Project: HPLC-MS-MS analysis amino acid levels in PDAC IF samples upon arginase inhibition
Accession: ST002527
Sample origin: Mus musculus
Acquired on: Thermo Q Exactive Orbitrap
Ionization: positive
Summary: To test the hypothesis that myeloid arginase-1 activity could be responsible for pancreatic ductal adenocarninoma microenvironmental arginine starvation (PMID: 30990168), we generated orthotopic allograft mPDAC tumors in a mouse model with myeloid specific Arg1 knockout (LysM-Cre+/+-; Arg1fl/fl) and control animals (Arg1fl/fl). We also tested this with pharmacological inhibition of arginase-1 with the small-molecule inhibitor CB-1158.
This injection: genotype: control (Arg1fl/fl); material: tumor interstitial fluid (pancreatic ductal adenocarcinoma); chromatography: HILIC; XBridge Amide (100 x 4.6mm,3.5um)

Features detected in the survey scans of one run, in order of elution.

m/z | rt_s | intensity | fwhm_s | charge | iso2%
130.154 | 364 | 6.6e4 | 7 | - | -
298.185 | 364 | 5.2e4 | 15 | - | -
490.291 | 364 | 5.2e4 | 6 | - | -
272.197 | 364 | 4.6e4 | 6 | - | -
417.153 | 364 | 4.4e4 | 7 | - | -
337.125 | 364 | 4.3e4 | 12 | - | -
269.222 | 364 | 3.5e4 | 6 | - | -
432.279 | 364 | 2.9e4 | 15 | - | -
192.231 | 364 | 2.7e4 | 32 | - | -
388.269 | 366 | 3.3e5 | 19 | 1 | -
440.313 | 366 | 2.8e5 | 6 | 1 | -
335.221 | 366 | 2.3e5 | 19 | 1 | -
434.180 | 366 | 1.9e5 | 9 | 1 | 22
330.249 | 366 | 1.2e5 | 10 | - | -
372.273 | 366 | 1.1e5 | 9 | 1 | -
337.237 | 366 | 1.1e5 | 10 | - | -
412.305 | 366 | 9.8e4 | 7 | - | -
476.275 | 366 | 9.2e4 | 9 | - | -
340.248 | 366 | 9.1e4 | 10 | - | -
153.066 | 366 | 7.2e4 | 6 | - | -
372.285 | 366 | 6.4e4 | 9 | - | -
452.276 | 366 | 6.2e4 | 7 | - | -
477.245 | 366 | 5.9e4 | 9 | - | -
125.090 | 366 | 4.8e4 | 15 | - | -
236.915 | 366 | 4.5e4 | 32 | - | -
456.316 | 366 | 4.3e4 | 6 | - | -
121.970 | 366 | 3.0e4 | 13 | - | -
118.830 | 366 | 3.0e4 | 6 | - | -
170.854 | 366 | 2.8e4 | 12 | - | -
497.235 | 366 | 2.6e4 | 12 | - | -
137.071 | 366 | 2.5e4 | 31 | - | -
316.248 | 367 | 2.8e5 | 6 | 1 | -
459.351 | 367 | 9.9e4 | 7 | - | -
430.338 | 367 | 9.4e4 | 9 | - | -
319.115 | 367 | 7.8e4 | 13 | - | -
382.258 | 367 | 6.3e4 | 7 | - | -
203.139 | 367 | 5.9e4 | 13 | - | -
424.326 | 367 | 5.6e4 | 6 | - | -
319.226 | 367 | 4.8e4 | 13 | - | -
217.104 | 367 | 3.8e4 | 15 | - | -
250.956 | 367 | 3.8e4 | 7 | - | -
212.164 | 367 | 3.3e4 | 22 | - | -
266.196 | 369 | 1.4e5 | 12 | - | -
388.305 | 369 | 1.2e5 | 9 | - | -
386.289 | 369 | 1.1e5 | 9 | - | -
198.010 | 369 | 7.6e4 | 32 | - | -
338.232 | 369 | 5.1e4 | 6 | - | -
453.209 | 369 | 5.1e4 | 19 | - | -
354.985 | 369 | 4.3e4 | 7 | - | -
181.036 | 369 | 3.7e4 | 13 | - | -
288.227 | 369 | 3.2e4 | 9 | - | -
156.984 | 369 | 3.1e4 | 15 | - | -
388.254 | 369 | 2.7e4 | 13 | - | -
303.120 | 370 | 3.1e5 | 7 | - | -
314.232 | 370 | 2.9e5 | 7 | - | -
289.223 | 370 | 2.1e5 | 7 | - | -
282.191 | 370 | 1.7e5 | 9 | - | -
274.183 | 370 | 1.5e5 | 6 | - | -
259.176 | 370 | 1.4e5 | 9 | - | -
384.274 | 370 | 1.1e5 | 7 | - | -
288.178 | 370 | 7.7e4 | 9 | - | -
152.070 | 370 | 6.0e4 | 17 | - | -
183.113 | 370 | 5.4e4 | 17 | - | -
127.050 | 370 | 5.3e4 | 10 | - | -
181.019 | 370 | 4.5e4 | 25 | - | -
272.258 | 370 | 4.0e4 | 6 | - | -
246.206 | 372 | 3.9e5 | 19 | 1 | -
415.211 | 372 | 2.1e5 | 10 | - | -
432.237 | 372 | 1.8e5 | 13 | - | -
390.321 | 372 | 1.3e5 | 10 | - | -
174.185 | 372 | 9.4e4 | 7 | - | -
168.113 | 372 | 9.2e4 | 10 | - | -
312.216 | 372 | 8.4e4 | 9 | - | -
416.323 | 372 | 8.2e4 | 7 | - | -
360.274 | 372 | 8.2e4 | 9 | - | -
358.269 | 372 | 7.5e4 | 9 | - | -
275.068 | 372 | 6.4e4 | 7 | - | -
230.211 | 372 | 5.2e4 | 9 | - | -
208.144 | 372 | 4.7e4 | 12 | - | -
260.222 | 372 | 3.9e4 | 22 | - | -
269.126 | 372 | 3.7e4 | 7 | - | -
276.216 | 372 | 3.2e4 | 10 | - | -
261.217 | 372 | 3.1e4 | 9 | - | -
302.232 | 372 | 2.9e4 | 10 | - | -
480.278 | 372 | 2.8e4 | 6 | - | -
281.053 | 372 | 2.5e4 | 10 | - | -
300.277 | 373 | 1.5e5 | 6 | 2 | -
358.258 | 373 | 1.0e5 | 9 | - | -
366.285 | 373 | 4.2e4 | 7 | - | -
274.165 | 373 | 2.4e4 | 6 | - | -
172.972 | 375 | 3.3e5 | 10 | - | -
188.946 | 375 | 2.8e5 | 12 | - | -
140.871 | 375 | 1.3e5 | 13 | - | -
142.869 | 375 | 1.3e5 | 13 | - | -
156.998 | 375 | 8.2e4 | 9 | - | -
217.019 | 375 | 7.7e4 | 10 | - | -
232.993 | 375 | 7.5e4 | 12 | - | -
190.944 | 375 | 4.1e4 | 10 | - | -
102.034 | 375 | 3.0e4 | 19 | - | -
486.814 | 375 | 2.9e4 | 7 | - | -
310.201 | 376 | 7.4e5 | 9 | 1 | -
479.806 | 376 | 6.4e5 | 9 | 2 | -
331.151 | 376 | 6.2e5 | 9 | 1 | -
387.214 | 376 | 4.1e5 | 7 | - | -
158.843 | 376 | 3.1e5 | 13 | - | -
457.794 | 376 | 2.9e5 | 9 | 2 | -
156.845 | 376 | 2.8e5 | 12 | - | -
490.271 | 376 | 2.5e5 | 10 | 2 | -
369.107 | 376 | 1.4e5 | 10 | - | -
468.257 | 376 | 1.3e5 | 9 | 2 | -
425.170 | 376 | 1.0e5 | 10 | - | -
154.086 | 376 | 8.2e4 | 16 | - | -
353.133 | 376 | 7.8e4 | 7 | - | -
299.139 | 376 | 7.6e4 | 12 | - | -
336.216 | 376 | 7.5e4 | 7 | - | -
487.235 | 376 | 7.5e4 | 7 | 2 | -
482.285 | 376 | 6.9e4 | 12 | - | -
113.034 | 376 | 6.6e4 | 9 | - | -
479.248 | 376 | 5.8e4 | 11 | - | -
300.216 | 376 | 5.6e4 | 6 | - | -
243.958 | 376 | 3.8e4 | 10 | - | -
414.214 | 376 | 3.5e4 | 10 | - | -
160.841 | 376 | 3.4e4 | 10 | - | -
288.217 | 377 | 7.3e5 | 7 | - | -
197.039 | 377 | 5.1e5 | 7 | - | -
155.154 | 377 | 1.8e5 | 7 | - | -
287.125 | 377 | 1.7e5 | 9 | - | -
389.204 | 377 | 1.2e5 | 6 | - | -
472.799 | 377 | 9.3e4 | 7 | 2 | -
147.076 | 377 | 8.8e4 | 11 | - | -
154.050 | 377 | 8.0e4 | 7 | - | -
329.149 | 377 | 6.4e4 | 9 | - | -
200.164 | 377 | 6.0e4 | 13 | - | -
481.160 | 377 | 5.0e4 | 9 | - | -
241.960 | 377 | 4.8e4 | 10 | - | -
483.262 | 377 | 4.0e4 | 8 | - | -
216.196 | 377 | 3.0e4 | 10 | - | -
126.895 | 377 | 2.8e4 | 10 | - | -
187.108 | 377 | 2.5e4 | 27 | - | -
168.065 | 379 | 5.2e5 | 10 | 1 | -
117.113 | 379 | 3.9e5 | 11 | - | -
262.201 | 379 | 2.6e5 | 16 | 1 | -
116.794 | 379 | 2.0e5 | 8 | - | -
170.081 | 379 | 1.4e5 | 10 | - | -
243.098 | 379 | 1.4e5 | 8 | - | -
429.295 | 379 | 1.3e5 | 6 | - | -
477.234 | 379 | 1.0e5 | 6 | - | -
494.811 | 379 | 7.7e4 | 7 | - | -
101.093 | 379 | 6.9e4 | 7 | - | -
323.065 | 379 | 5.4e4 | 6 | - | -
491.147 | 379 | 5.1e4 | 6 | - | -
387.202 | 379 | 4.7e4 | 9 | - | -
263.031 | 379 | 4.6e4 | 13 | - | -
121.050 | 379 | 4.3e4 | 9 | - | -
217.049 | 379 | 4.0e4 | 8 | - | -
411.118 | 379 | 3.3e4 | 6 | - | -
149.071 | 379 | 2.9e4 | 46 | - | -
388.269 | 380 | 4.0e5 | 7 | 1 | -
409.198 | 380 | 3.5e5 | 7 | 1 | -
153.090 | 380 | 3.0e5 | 13 | - | -
240.065 | 380 | 2.5e5 | 19 | - | -
206.077 | 380 | 2.4e5 | 19 | - | -
476.228 | 380 | 1.8e5 | 9 | - | -
335.221 | 380 | 1.5e5 | 9 | - | -
332.243 | 380 | 1.3e5 | 7 | - | -
150.055 | 380 | 1.3e5 | 9 | - | -
418.175 | 380 | 1.2e5 | 12 | - | -
420.192 | 380 | 1.1e5 | 13 | - | -
393.225 | 380 | 1.0e5 | 9 | - | -
125.000 | 380 | 9.3e4 | 8 | - | -
214.159 | 380 | 5.8e4 | 7 | - | -
324.158 | 380 | 3.4e4 | 6 | - | -
139.050 | 380 | 3.3e4 | 13 | - | -
84.044 | 380 | 3.0e4 | 52 | - | -
232.190 | 380 | 2.8e4 | 14 | - | -
286.201 | 382 | 2.5e5 | 10 | 1 | -
218.033 | 382 | 1.8e5 | 17 | - | -
239.175 | 382 | 1.7e5 | 9 | - | -
155.087 | 382 | 8.9e4 | 17 | - | -
181.020 | 382 | 8.3e4 | 17 | - | -
423.153 | 382 | 6.6e4 | 7 | - | -
216.159 | 382 | 3.3e4 | 13 | - | -
170.117 | 382 | 2.9e4 | 53 | - | -
315.133 | 383 | 2.2e5 | 10 | 1 | -
456.132 | 383 | 1.0e5 | 9 | 1 | -
245.099 | 383 | 7.3e4 | 9 | - | -
372.285 | 383 | 6.2e4 | 7 | - | -
261.073 | 383 | 5.5e4 | 7 | - | -
181.015 | 383 | 3.3e4 | 12 | - | -
308.243 | 383 | 3.2e4 | 6 | - | -
164.118 | 385 | 3.1e5 | 7 | - | -
200.996 | 385 | 2.1e5 | 63 | - | -
158.012 | 385 | 2.1e5 | 25 | - | -
188.014 | 385 | 1.9e5 | 9 | - | -
339.275 | 385 | 8.8e4 | 13 | - | -
182.026 | 385 | 7.1e4 | 25 | - | -
410.337 | 385 | 6.9e4 | 6 | - | -
429.317 | 385 | 6.5e4 | 7 | - | -
392.906 | 385 | 6.0e4 | 9 | - | -
224.088 | 385 | 5.8e4 | 19 | - | -
226.048 | 385 | 5.8e4 | 30 | - | -
214.963 | 385 | 5.4e4 | 14 | - | -
146.159 | 385 | 5.1e4 | 7 | - | -
238.987 | 385 | 4.9e4 | 10 | - | -
274.201 | 385 | 4.3e4 | 6 | - | -
230.916 | 385 | 3.8e4 | 17 | - | -
254.961 | 385 | 3.6e4 | 22 | - | -
247.108 | 385 | 3.5e4 | 6 | - | -
156.984 | 385 | 3.0e4 | 10 | - | -
151.123 | 385 | 2.8e4 | 12 | - | -
218.943 | 386 | 7.4e5 | 9 | 1 | 12
278.955 | 386 | 6.8e5 | 9 | 1 | 6
199.001 | 386 | 5.6e5 | 58 | - | -
196.952 | 386 | 5.3e5 | 10 | - | -
294.929 | 386 | 5.0e5 | 9 | 1 | 19
138.938 | 386 | 4.8e5 | 12 | - | -
202.969 | 386 | 4.4e5 | 9 | - | -
150.058 | 386 | 2.9e5 | 10 | - | -
234.917 | 386 | 2.7e5 | 9 | - | -
185.021 | 386 | 2.6e5 | 23 | - | -
146.019 | 386 | 2.4e5 | 10 | - | -
297.991 | 386 | 2.3e5 | 10 | - | -
208.111 | 386 | 2.3e5 | 9 | - | -
262.982 | 386 | 2.3e5 | 9 | - | -
183.061 | 386 | 2.1e5 | 22 | - | -
339.017 | 386 | 2.0e5 | 16 | - | -
186.995 | 386 | 1.7e5 | 9 | - | -
360.958 | 386 | 1.5e5 | 7 | - | -
376.932 | 386 | 1.4e5 | 9 | - | -
213.934 | 386 | 1.4e5 | 13 | - | -
225.072 | 386 | 1.1e5 | 19 | - | -
172.040 | 386 | 1.1e5 | 13 | - | -
166.051 | 386 | 1.1e5 | 20 | - | -
354.941 | 386 | 1.1e5 | 9 | - | -
300.946 | 386 | 9.9e4 | 7 | - | -
265.178 | 386 | 9.7e4 | 6 | - | -
316.920 | 386 | 8.0e4 | 9 | - | -
338.966 | 386 | 7.4e4 | 7 | - | -
206.027 | 386 | 7.4e4 | 9 | - | -
184.045 | 386 | 7.1e4 | 17 | - | -
333.144 | 386 | 6.7e4 | 7 | - | -
284.972 | 386 | 6.7e4 | 9 | - | -
197.960 | 386 | 6.4e4 | 13 | - | -
254.911 | 386 | 6.3e4 | 10 | - | -
236.915 | 386 | 6.3e4 | 10 | - | -
379.993 | 386 | 6.0e4 | 7 | - | -
436.944 | 386 | 5.9e4 | 6 | - | -
215.931 | 386 | 5.3e4 | 19 | - | -
382.271 | 386 | 4.9e4 | 7 | - | -
256.973 | 386 | 4.9e4 | 12 | - | -
124.024 | 386 | 4.6e4 | 25 | - | -
323.039 | 386 | 4.6e4 | 16 | - | -
245.042 | 386 | 4.3e4 | 19 | - | -
154.159 | 386 | 4.0e4 | 6 | - | -
204.016 | 386 | 3.7e4 | 19 | - | -
352.887 | 386 | 3.5e4 | 6 | - | -
247.004 | 386 | 3.3e4 | 7 | - | -
241.972 | 386 | 3.3e4 | 9 | - | -
166.951 | 386 | 3.1e4 | 12 | - | -
255.989 | 386 | 3.1e4 | 13 | - | -
143.995 | 386 | 3.1e4 | 7 | - | -
358.012 | 386 | 3.0e4 | 10 | - | -
332.894 | 386 | 2.9e4 | 7 | - | -
319.981 | 386 | 2.7e4 | 9 | - | -
187.144 | 387 | 7.4e5 | 9 | 1 | -
203.150 | 387 | 6.2e5 | 9 | 1 | -
128.071 | 387 | 3.5e5 | 10 | - | -
145.097 | 387 | 2.7e5 | 10 | - | -
380.255 | 387 | 2.5e5 | 9 | 1 | -
478.196 | 387 | 1.8e5 | 9 | 1 | -
163.133 | 387 | 1.6e5 | 23 | - | -
98.975 | 387 | 1.1e5 | 24 | - | -
426.321 | 387 | 1.0e5 | 7 | - | -
316.234 | 387 | 5.6e4 | 7 | - | -
409.183 | 387 | 5.5e4 | 27 | - | -
153.138 | 387 | 5.1e4 | 9 | - | -
270.885 | 387 | 4.9e4 | 12 | - | -
259.060 | 387 | 4.9e4 | 19 | - | -
111.045 | 387 | 3.7e4 | 11 | - | -
240.015 | 387 | 3.5e4 | 14 | - | -
330.227 | 387 | 3.4e4 | 7 | - | -
186.112 | 387 | 3.4e4 | 23 | - | -
125.090 | 387 | 3.2e4 | 9 | - | -
204.967 | 387 | 3.2e4 | 29 | - | -
256.964 | 387 | 2.9e4 | 7 | - | -
296.137 | 387 | 2.9e4 | 6 | - | -
172.851 | 387 | 2.6e4 | 7 | - | -
497.234 | 387 | 2.4e4 | 14 | - | -
379.127 | 389 | 3.2e5 | 7 | 1 | -
154.123 | 389 | 2.8e5 | 10 | - | -
172.146 | 389 | 2.5e5 | 10 | - | -
396.154 | 389 | 1.4e5 | 7 | - | -
417.084 | 389 | 9.9e4 | 6 | - | -
180.159 | 389 | 5.6e4 | 20 | - | -
136.112 | 389 | 5.0e4 | 9 | - | -
378.240 | 389 | 4.8e4 | 7 | - | -
121.974 | 389 | 3.4e4 | 12 | - | -
316.996 | 389 | 3.1e4 | 16 | - | -
246.840 | 389 | 2.8e4 | 25 | - | -
185.165 | 389 | 2.7e4 | 17 | - | -
184.057 | 390 | 4.6e5 | 19 | - | -
256.985 | 390 | 2.3e5 | 20 | - | -
184.181 | 390 | 1.1e5 | 34 | - | -
142.159 | 390 | 5.4e4 | 7 | - | -
453.209 | 390 | 4.2e4 | 29 | - | -
250.024 | 390 | 4.2e4 | 6 | - | -
146.154 | 390 | 3.2e4 | 7 | - | -
358.023 | 390 | 2.6e4 | 14 | - | -
267.206 | 392 | 1.2e5 | 7 | - | -
146.170 | 392 | 9.4e4 | 20 | - | -
185.051 | 392 | 8.9e4 | 9 | - | -
217.104 | 392 | 7.5e4 | 27 | - | -
249.922 | 392 | 4.7e4 | 13 | - | -
194.982 | 392 | 4.3e4 | 7 | - | -
203.231 | 392 | 3.4e4 | 9 | - | -
208.896 | 392 | 3.0e4 | 11 | - | -
159.007 | 393 | 5.7e5 | 16 | - | -
262.106 | 393 | 1.8e5 | 7 | - | -
199.048 | 393 | 1.7e5 | 7 | - | -
255.977 | 393 | 1.6e5 | 7 | - | -
240.003 | 393 | 1.6e5 | 9 | - | -
146.171 | 393 | 1.5e5 | 14 | - | -
217.016 | 393 | 1.2e5 | 14 | - | -
288.178 | 393 | 1.1e5 | 10 | - | -
314.280 | 393 | 1.0e5 | 7 | - | -
146.159 | 393 | 1.0e5 | 11 | - | -
277.104 | 393 | 9.5e4 | 25 | - | -
170.092 | 393 | 8.4e4 | 7 | - | -
179.104 | 393 | 8.2e4 | 7 | - | -
238.019 | 393 | 8.2e4 | 11 | - | -
232.940 | 393 | 7.5e4 | 17 | - | -
233.078 | 393 | 7.0e4 | 27 | - | -
266.151 | 393 | 6.9e4 | 9 | - | -
179.008 | 393 | 6.7e4 | 10 | - | -
282.167 | 393 | 6.7e4 | 6 | - | -
175.990 | 393 | 5.8e4 | 13 | - | -
140.082 | 393 | 5.7e4 | 11 | - | -
82.026 | 393 | 5.1e4 | 30 | - | -
224.029 | 393 | 4.8e4 | 6 | - | -
192.231 | 393 | 4.8e4 | 30 | - | -
201.031 | 393 | 4.6e4 | 13 | - | -
218.007 | 393 | 4.0e4 | 13 | - | -
146.185 | 393 | 3.5e4 | 7 | - | -
213.207 | 393 | 3.4e4 | 7 | - | -
239.983 | 393 | 3.2e4 | 14 | - | -
146.177 | 393 | 3.2e4 | 7 | - | -
260.066 | 395 | 6.5e5 | 9 | 1 | -
170.129 | 395 | 6.3e5 | 10 | 1 | -
164.935 | 395 | 6.0e5 | 9 | - | -
148.961 | 395 | 5.6e5 | 9 | - | -
109.532 | 395 | 4.0e5 | 7 | - | -
320.167 | 395 | 3.5e5 | 7 | - | -
112.112 | 395 | 3.1e5 | 26 | 1 | -
119.035 | 395 | 2.9e5 | 6 | - | -
236.022 | 395 | 2.5e5 | 11 | - | -
132.987 | 395 | 2.5e5 | 9 | - | -
132.050 | 395 | 2.4e5 | 7 | - | -
147.162 | 395 | 2.4e5 | 24 | - | -
140.045 | 395 | 2.3e5 | 6 | - | -
81.988 | 395 | 2.2e5 | 79 | - | -
139.018 | 395 | 2.2e5 | 33 | - | -
100.526 | 395 | 2.1e5 | 7 | - | -
218.045 | 395 | 2.1e5 | 14 | - | -
110.029 | 395 | 2.0e5 | 7 | - | -
355.076 | 395 | 1.9e5 | 6 | - | -
181.039 | 395 | 1.8e5 | 9 | - | -
319.163 | 395 | 1.8e5 | 7 | - | -
60.064 | 395 | 1.6e5 | 19 | - | -
194.995 | 395 | 1.5e5 | 11 | - | -
100.029 | 395 | 1.4e5 | 9 | - | -
141.553 | 395 | 1.2e5 | 7 | - | -
121.541 | 395 | 1.2e5 | 7 | - | -
98.995 | 395 | 1.2e5 | 10 | - | -
255.028 | 395 | 1.2e5 | 9 | - | -
190.144 | 395 | 1.1e5 | 9 | - | -
279.072 | 395 | 1.1e5 | 7 | - | -
244.089 | 395 | 1.1e5 | 10 | - | -
231.067 | 395 | 1.1e5 | 6 | - | -
91.023 | 395 | 1.0e5 | 6 | - | -
298.141 | 395 | 9.8e4 | 7 | - | -
357.072 | 395 | 9.7e4 | 6 | - | -
112.038 | 395 | 8.6e4 | 6 | - | -
166.933 | 395 | 7.4e4 | 9 | - | -
62.037 | 395 | 7.3e4 | 10 | - | -
140.013 | 395 | 7.2e4 | 9 | - | -
244.249 | 395 | 7.2e4 | 11 | - | -
321.059 | 395 | 7.2e4 | 7 | - | -
321.159 | 395 | 7.0e4 | 6 | - | -
122.547 | 395 | 6.9e4 | 6 | - | -
212.276 | 395 | 6.7e4 | 11 | - | -
120.542 | 395 | 6.5e4 | 7 | - | -
264.102 | 395 | 5.9e4 | 6 | - | -
160.181 | 395 | 5.8e4 | 24 | - | -
75.092 | 395 | 5.8e4 | 26 | - | -
321.130 | 395 | 5.7e4 | 33 | - | -
186.054 | 395 | 5.6e4 | 17 | - | -
259.071 | 395 | 5.6e4 | 13 | - | -
188.176 | 395 | 5.4e4 | 23 | - | -
89.069 | 395 | 5.2e4 | 10 | - | -
124.048 | 395 | 5.0e4 | 7 | - | -
